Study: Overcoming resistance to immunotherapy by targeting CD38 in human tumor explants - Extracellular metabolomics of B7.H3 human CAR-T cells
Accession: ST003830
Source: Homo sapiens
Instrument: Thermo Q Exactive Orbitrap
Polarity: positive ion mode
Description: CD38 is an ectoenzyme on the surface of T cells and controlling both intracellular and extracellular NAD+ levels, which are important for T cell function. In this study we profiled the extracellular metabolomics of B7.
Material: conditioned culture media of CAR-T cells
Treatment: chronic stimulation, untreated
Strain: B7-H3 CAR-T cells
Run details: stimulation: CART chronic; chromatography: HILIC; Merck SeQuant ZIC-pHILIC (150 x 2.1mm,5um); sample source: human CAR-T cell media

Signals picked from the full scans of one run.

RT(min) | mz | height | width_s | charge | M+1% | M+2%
6.60 | 126.055 | 5.0e5 | 79 | - | - | -
6.62 | 114.092 | 1.4e6 | 51 | - | - | -
6.62 | 301.120 | 4.3e5 | 33 | - | - | -
6.64 | 239.139 | 1.8e6 | 59 | - | - | -
6.64 | 228.196 | 9.7e5 | 54 | - | - | -
6.64 | 269.125 | 7.9e5 | 27 | - | - | -
6.64 | 189.087 | 7.2e5 | 35 | - | - | -
6.64 | 348.067 | 4.5e5 | 15 | - | - | -
6.64 | 168.066 | 4.2e5 | 42 | - | - | -
6.64 | 128.090 | 4.1e5 | 21 | - | - | -
6.64 | 261.121 | 3.8e5 | 40 | - | - | -
6.64 | 205.132 | 3.6e5 | 14 | - | - | -
6.66 | 153.066 | 3.2e6 | 32 | 1 | 9 | -
6.66 | 172.133 | 2.1e6 | 48 | - | - | -
6.66 | 160.097 | 8.9e5 | 20 | - | - | -
6.66 | 302.152 | 5.8e5 | 15 | - | - | -
6.68 | 196.145 | 1.8e6 | 28 | 1 | 13 | -
6.68 | 245.113 | 7.9e5 | 17 | - | - | -
6.68 | 166.108 | 7.3e5 | 14 | - | - | -
6.68 | 178.108 | 5.1e5 | 16 | - | - | -
6.70 | 214.119 | 8.6e5 | 37 | - | - | -
6.70 | 264.108 | 8.1e5 | 16 | 1 | 20 | -
6.70 | 199.072 | 5.3e5 | 29 | - | - | -
6.72 | 119.082 | 2.0e6 | 29 | - | - | -
6.72 | 172.080 | 8.6e5 | 27 | - | - | -
6.72 | 111.055 | 7.5e5 | 29 | - | - | -
6.72 | 136.087 | 6.5e5 | 17 | - | - | -
6.72 | 177.087 | 6.0e5 | 13 | - | - | -
6.72 | 149.071 | 4.6e5 | 51 | - | - | -
6.72 | 200.103 | 4.4e5 | 30 | - | - | -
6.74 | 112.087 | 2.5e6 | 5 | - | - | -
6.74 | 210.160 | 1.5e6 | 15 | 1 | 13 | 12
6.74 | 97.076 | 1.3e6 | 6 | - | - | -
6.74 | 137.082 | 8.9e5 | 7 | - | - | -
6.74 | 286.105 | 8.2e5 | 14 | - | - | -
6.74 | 172.061 | 7.7e5 | 48 | - | - | -
6.74 | 140.082 | 7.4e5 | 5 | - | - | -
6.74 | 101.071 | 6.4e5 | 5 | - | - | -
6.74 | 110.071 | 5.7e5 | 6 | - | - | -
6.74 | 154.098 | 5.6e5 | 6 | - | - | -
6.74 | 113.071 | 5.0e5 | 7 | - | - | -
6.74 | 170.082 | 4.7e5 | 54 | - | - | -
6.74 | 152.082 | 4.6e5 | 58 | - | - | -
6.74 | 180.087 | 4.3e5 | 43 | - | - | -
6.74 | 122.071 | 4.1e5 | 5 | - | - | -
6.74 | 179.093 | 3.9e5 | 8 | - | - | -
6.74 | 207.124 | 3.6e5 | 7 | - | - | -
6.74 | 89.071 | 3.6e5 | 36 | - | - | -
6.75 | 166.098 | 3.8e6 | 20 | 1 | 10 | -
6.75 | 174.039 | 1.5e6 | 14 | - | - | -
6.75 | 137.071 | 9.7e5 | 45 | - | - | -
6.75 | 214.091 | 9.3e5 | 59 | - | - | -
6.77 | 261.108 | 7.8e5 | 56 | - | - | -
6.77 | 129.066 | 7.7e5 | 13 | - | - | -
6.77 | 154.086 | 6.5e5 | 21 | - | - | -
6.77 | 142.050 | 5.4e5 | 52 | - | - | -
6.77 | 109.101 | 4.0e5 | 51 | - | - | -
6.79 | 276.090 | 6.9e5 | 25 | - | - | -
6.79 | 205.104 | 5.7e5 | 12 | - | - | -
6.79 | 168.139 | 5.1e5 | 34 | - | - | -
6.79 | 222.088 | 4.1e5 | 23 | - | - | -
6.79 | 145.072 | 3.6e5 | 13 | - | - | -
6.81 | 137.108 | 7.8e5 | 16 | - | - | -
6.81 | 243.061 | 4.9e5 | 13 | - | - | -
6.81 | 190.013 | 3.8e5 | 13 | - | - | -
6.81 | 267.059 | 3.6e5 | 16 | - | - | -
6.83 | 158.154 | 2.0e6 | 22 | - | - | -
6.83 | 314.107 | 4.7e5 | 29 | - | - | -
6.85 | 294.101 | 3.5e6 | 29 | 1 | 13 | -
6.85 | 509.219 | 8.6e5 | 15 | 1 | 28 | -
6.85 | 146.045 | 5.9e5 | 13 | - | - | -
6.85 | 236.056 | 4.0e5 | 25 | - | - | -
6.87 | 134.081 | 2.3e6 | 20 | 1 | 7 | -
6.87 | 186.160 | 1.2e6 | 39 | - | - | -
6.87 | 203.139 | 1.1e6 | 16 | - | - | -
6.87 | 234.077 | 1.1e6 | 40 | - | - | -
6.87 | 237.087 | 1.1e6 | 22 | 1 | 14 | -
6.87 | 267.145 | 6.1e5 | 17 | - | - | -
6.87 | 188.056 | 5.8e5 | 13 | - | - | -
6.89 | 73.076 | 2.5e6 | 6 | - | - | -
6.89 | 98.071 | 8.4e5 | 7 | - | - | -
6.89 | 97.076 | 7.6e5 | 7 | - | - | -
6.89 | 187.108 | 6.2e5 | 27 | - | - | -
6.89 | 102.066 | 4.4e5 | 10 | - | - | -
6.95 | 158.081 | 2.7e6 | 27 | 1 | 9 | -
6.95 | 74.024 | 1.2e6 | 16 | - | - | -
6.95 | 144.982 | 9.8e5 | 45 | - | - | -
6.95 | 146.981 | 4.5e5 | 42 | - | - | -
6.95 | 236.064 | 4.0e5 | 13 | - | - | -
6.97 | 202.119 | 2.7e6 | 21 | 1 | 8 | -
6.97 | 158.118 | 2.4e6 | 17 | 1 | 12 | -
6.97 | 116.107 | 8.8e5 | 8 | - | - | -
6.97 | 162.113 | 8.8e5 | 16 | - | - | -
6.97 | 128.107 | 4.9e5 | 58 | - | - | -
6.97 | 300.646 | 3.9e5 | 30 | - | - | -
6.99 | 211.012 | 9.1e5 | 12 | - | - | -
6.99 | 125.035 | 7.9e5 | 12 | - | - | -
6.99 | 190.082 | 6.1e5 | 12 | - | - | -
6.99 | 167.049 | 5.8e5 | 34 | - | - | -
6.99 | 263.076 | 5.8e5 | 65 | - | - | -
6.99 | 206.078 | 5.6e5 | 30 | - | - | -
7.01 | 233.113 | 1.3e6 | 17 | 1 | 11 | -
7.01 | 275.124 | 1.1e6 | 13 | - | - | -
7.01 | 107.967 | 6.6e5 | 21 | - | - | -
7.01 | 687.215 | 4.9e5 | 13 | 1 | 39 | -
7.01 | 333.091 | 4.9e5 | 14 | - | - | -
7.01 | 225.135 | 4.2e5 | 14 | - | - | -
7.01 | 241.118 | 3.6e5 | 13 | - | - | -
7.03 | 155.082 | 2.1e6 | 24 | 1 | 8 | -
7.03 | 313.140 | 6.3e5 | 12 | - | - | -
7.03 | 292.114 | 5.2e5 | 10 | - | - | -
7.03 | 303.119 | 3.7e5 | 22 | - | - | -
7.04 | 291.640 | 1.9e6 | 37 | 2 | 28 | -
7.04 | 290.135 | 1.7e6 | 7 | 1 | 17 | -
7.04 | 173.092 | 1.3e6 | 17 | - | - | -
7.04 | 168.077 | 9.9e5 | 12 | - | - | -
7.04 | 118.081 | 7.1e5 | 12 | - | - | -
7.04 | 188.103 | 4.7e5 | 10 | - | - | -
7.06 | 143.082 | 1.7e6 | 16 | - | - | -
7.06 | 227.103 | 1.4e6 | 12 | - | - | -
7.06 | 182.129 | 1.1e6 | 15 | - | - | -
7.06 | 214.083 | 6.1e5 | 16 | - | - | -
7.06 | 328.160 | 5.3e5 | 8 | - | - | -
7.06 | 413.142 | 4.9e5 | 9 | - | - | -
7.06 | 166.052 | 4.6e5 | 36 | - | - | -
7.08 | 245.077 | 2.3e6 | 35 | 1 | 11 | -
7.08 | 245.125 | 2.2e6 | 14 | 1 | 12 | -
7.08 | 367.150 | 2.1e6 | 18 | 1 | 25 | -
7.08 | 219.098 | 2.1e6 | 7 | 1 | 8 | -
7.08 | 356.218 | 6.3e5 | 7 | - | - | -
7.08 | 201.040 | 5.4e5 | 14 | - | - | -
7.08 | 241.080 | 4.1e5 | 15 | - | - | -
7.08 | 216.087 | 3.7e5 | 14 | - | - | -
7.10 | 244.118 | 9.2e5 | 10 | - | - | -
7.10 | 216.123 | 7.7e5 | 17 | - | - | -
7.10 | 386.177 | 4.6e5 | 7 | - | - | -
7.10 | 258.992 | 4.5e5 | 24 | - | - | -
7.10 | 234.134 | 3.8e5 | 9 | - | - | -
7.12 | 73.076 | 9.7e5 | 8 | - | - | -
7.12 | 325.038 | 5.9e5 | 7 | - | - | -
7.12 | 263.146 | 5.7e5 | 29 | - | - | -
7.12 | 181.053 | 3.8e5 | 8 | - | - | -
7.12 | 420.123 | 3.6e5 | 6 | - | - | -
7.14 | 174.014 | 2.0e6 | 8 | - | - | -
7.14 | 302.121 | 1.9e6 | 7 | 1 | 20 | -
7.14 | 398.141 | 1.1e6 | 9 | 1 | 32 | -
7.14 | 142.134 | 4.4e5 | 33 | - | - | -
7.16 | 187.144 | 3.8e6 | 11 | 1 | 10 | -
7.16 | 192.075 | 2.4e6 | 6 | - | - | -
7.16 | 169.134 | 1.7e6 | 10 | - | - | -
7.16 | 253.067 | 1.2e6 | 8 | - | - | -
7.16 | 410.105 | 1.1e6 | 5 | - | - | -
7.16 | 170.083 | 9.9e5 | 10 | - | - | -
7.16 | 303.057 | 8.4e5 | 5 | - | - | -
7.16 | 341.083 | 7.3e5 | 5 | - | - | -
7.16 | 384.113 | 5.1e5 | 9 | - | - | -
7.16 | 311.147 | 5.1e5 | 6 | - | - | -
7.16 | 170.033 | 4.7e5 | 10 | - | - | -
7.16 | 72.083 | 4.6e5 | 5 | - | - | -
7.16 | 145.097 | 4.3e5 | 17 | - | - | -
7.16 | 215.041 | 4.1e5 | 5 | - | - | -
7.16 | 169.059 | 4.1e5 | 6 | - | - | -
7.16 | 432.086 | 4.0e5 | 5 | - | - | -
7.18 | 171.090 | 3.0e6 | 9 | - | - | -
7.18 | 141.066 | 2.5e6 | 7 | - | - | -
7.18 | 118.092 | 1.5e6 | 9 | - | - | -
7.18 | 119.016 | 1.5e6 | 22 | - | - | -
7.18 | 109.040 | 1.1e6 | 6 | - | - | -
7.18 | 118.053 | 1.0e6 | 7 | - | - | -
7.18 | 123.055 | 9.7e5 | 8 | - | - | -
7.18 | 242.114 | 8.8e5 | 10 | - | - | -
7.18 | 198.088 | 8.6e5 | 9 | - | - | -
7.18 | 289.090 | 8.0e5 | 5 | - | - | -
7.18 | 144.066 | 7.0e5 | 9 | - | - | -
7.18 | 278.075 | 5.1e5 | 6 | - | - | -
7.18 | 80.050 | 5.0e5 | 15 | - | - | -
7.18 | 286.033 | 4.9e5 | 12 | - | - | -
7.18 | 369.112 | 4.6e5 | 5 | - | - | -
7.18 | 259.093 | 4.6e5 | 7 | - | - | -
7.18 | 136.043 | 4.5e5 | 14 | - | - | -
7.18 | 244.129 | 4.3e5 | 12 | - | - | -
7.18 | 198.076 | 3.7e5 | 7 | - | - | -
7.20 | 156.102 | 3.8e6 | 14 | 1 | 10 | -
7.20 | 257.077 | 3.6e6 | 8 | 1 | 13 | -
7.20 | 201.087 | 1.8e6 | 11 | - | - | -
7.20 | 109.076 | 1.6e6 | 9 | - | - | -
7.20 | 295.129 | 1.4e6 | 7 | - | - | -
7.20 | 160.097 | 1.2e6 | 8 | - | - | -
7.20 | 126.103 | 1.1e6 | 10 | - | - | -
7.20 | 123.097 | 1.0e6 | 9 | - | - | -
7.20 | 129.066 | 1.0e6 | 8 | - | - | -
7.20 | 147.077 | 9.2e5 | 9 | - | - | -
7.20 | 395.098 | 9.1e5 | 8 | - | - | -
7.20 | 231.111 | 8.6e5 | 7 | - | - | -
7.20 | 267.123 | 8.5e5 | 10 | - | - | -
7.20 | 238.082 | 7.4e5 | 6 | - | - | -
7.20 | 154.050 | 7.1e5 | 7 | - | - | -
7.20 | 274.140 | 5.9e5 | 6 | - | - | -
7.20 | 184.072 | 5.6e5 | 7 | - | - | -
7.20 | 317.098 | 5.3e5 | 5 | - | - | -
